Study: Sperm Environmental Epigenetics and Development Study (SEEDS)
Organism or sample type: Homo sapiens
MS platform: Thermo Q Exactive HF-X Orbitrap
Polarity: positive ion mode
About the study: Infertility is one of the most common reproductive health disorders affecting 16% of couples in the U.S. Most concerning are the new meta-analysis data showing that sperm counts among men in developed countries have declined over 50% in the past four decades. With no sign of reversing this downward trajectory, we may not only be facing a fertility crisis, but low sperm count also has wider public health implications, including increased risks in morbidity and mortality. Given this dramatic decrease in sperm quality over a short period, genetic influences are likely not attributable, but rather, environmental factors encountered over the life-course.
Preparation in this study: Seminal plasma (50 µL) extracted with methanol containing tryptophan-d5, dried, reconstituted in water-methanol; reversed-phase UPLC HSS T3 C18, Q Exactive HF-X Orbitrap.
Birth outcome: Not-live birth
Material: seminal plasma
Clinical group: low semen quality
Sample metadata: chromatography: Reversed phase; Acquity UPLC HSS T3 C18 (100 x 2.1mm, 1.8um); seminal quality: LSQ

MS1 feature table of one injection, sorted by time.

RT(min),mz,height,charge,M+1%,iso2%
9.54,413.1906,4.9e6,1,22,-
9.54,147.1169,4.8e6,-,-,-
9.54,135.0805,4.8e6,-,-,-
9.54,107.0856,4.2e6,-,-,-
9.54,121.0648,3.8e6,-,-,-
9.54,215.1430,3.5e6,-,-,-
9.54,163.1117,3.5e6,-,-,-
9.54,233.1535,3.4e6,-,-,-
9.54,423.2352,2.8e6,-,-,-
9.54,395.1808,2.5e6,-,-,-
9.54,221.1535,2.2e6,-,-,-
9.54,370.1899,2.2e6,-,-,-
9.54,365.2317,2.0e6,-,-,-
9.54,456.2413,2.0e6,-,-,-
9.54,464.1498,1.8e6,-,-,-
9.56,539.3118,1.2e7,-,-,-
9.56,430.2747,4.6e6,2,63,-
9.56,434.3138,2.4e6,-,-,-
9.58,516.2957,1.0e7,-,-,-
9.58,868.4424,9.6e6,3,136,-
9.58,424.1516,3.8e6,-,-,-
9.58,247.1691,1.9e6,-,-,-
9.60,409.1896,2.9e7,-,-,-
9.60,289.2160,1.9e7,-,-,-
9.60,275.2004,1.7e7,-,-,-
9.60,349.2371,1.7e7,-,-,-
9.60,425.1620,1.1e7,-,-,-
9.60,271.2054,9.2e6,-,-,-
9.60,291.1952,8.2e6,-,-,-
9.60,281.1898,8.0e6,-,-,-
9.60,406.1435,6.5e6,-,-,-
9.60,514.2801,6.0e6,-,-,-
9.60,415.2064,5.6e6,-,-,-
9.60,427.1617,4.6e6,-,-,-
9.60,259.1691,2.9e6,-,-,-
9.60,85.0648,1.7e6,-,-,-
9.62,431.2830,3.6e6,-,-,-
9.65,371.1828,1.2e7,-,-,-
9.65,416.2718,4.4e6,2,54,-
9.65,122.9749,3.8e6,-,-,-
9.65,407.2666,3.3e6,2,43,-
9.65,746.4845,3.1e6,1,56,-
9.65,398.2613,2.2e6,-,-,-
9.65,421.2696,2.1e6,-,-,-
9.67,163.9766,2.3e7,1,4,-
9.67,166.9849,2.2e7,1,3,-
9.67,196.0029,2.1e7,-,-,-
9.67,118.9791,1.8e7,-,-,-
9.67,151.0053,1.6e7,1,4,-
9.67,120.9794,9.8e6,-,-,-
9.67,134.9965,7.1e6,-,-,-
9.67,163.9875,6.3e6,1,6,-
9.67,181.0383,6.1e6,-,-,-
9.67,133.0346,4.1e6,1,12,-
9.67,484.3269,3.9e6,1,30,-
9.67,177.0071,3.5e6,-,-,-
9.67,199.0111,3.4e6,-,-,-
9.67,205.9877,3.3e6,-,-,-
9.67,417.2798,3.2e6,-,-,-
9.67,121.9873,3.1e6,-,-,-
9.67,193.0836,3.0e6,-,-,-
9.67,154.9557,2.4e6,-,-,-
9.67,465.3042,1.9e6,-,-,-
9.67,280.1779,1.7e6,-,-,-
9.69,132.9583,1.4e7,-,-,-
9.69,182.0236,8.9e6,-,-,-
9.69,162.9892,3.5e6,-,-,-
9.69,192.0084,3.0e6,-,-,-
9.69,407.2038,1.9e6,-,-,-
9.72,421.2218,1.6e7,1,25,-
9.72,498.2850,1.4e7,1,30,-
9.72,461.2144,1.2e7,1,22,-
9.72,403.2112,1.0e7,1,25,-
9.72,385.2007,4.2e6,1,27,-
9.72,367.1903,1.6e6,-,-,-
9.77,273.1847,2.7e7,1,18,-
9.77,281.1898,1.9e7,1,21,-
9.77,409.1896,1.8e7,1,21,-
9.77,255.1741,1.0e7,-,-,-
9.77,263.2004,7.4e6,-,-,-
9.77,425.1618,5.7e6,-,-,-
9.77,415.2067,5.6e6,-,-,-
9.77,219.1379,5.1e6,-,-,-
9.77,291.1952,5.1e6,-,-,-
9.77,334.1223,4.6e6,1,20,-
9.77,407.1515,4.5e6,-,-,-
9.77,81.0699,4.4e6,-,-,-
9.77,259.1691,4.3e6,-,-,-
9.77,131.0856,4.2e6,-,-,-
9.77,205.1223,4.0e6,-,-,-
9.77,171.1168,3.9e6,-,-,-
9.77,187.1117,3.7e6,-,-,-
9.77,145.1012,3.7e6,-,-,-
9.77,95.0856,3.6e6,-,-,-
9.77,129.0699,3.5e6,-,-,-
9.77,217.1223,3.3e6,-,-,-
9.77,203.1066,3.2e6,-,-,-
9.77,117.0699,3.2e6,-,-,-
9.77,157.1012,3.1e6,-,-,-
9.77,105.0699,2.9e6,-,-,-
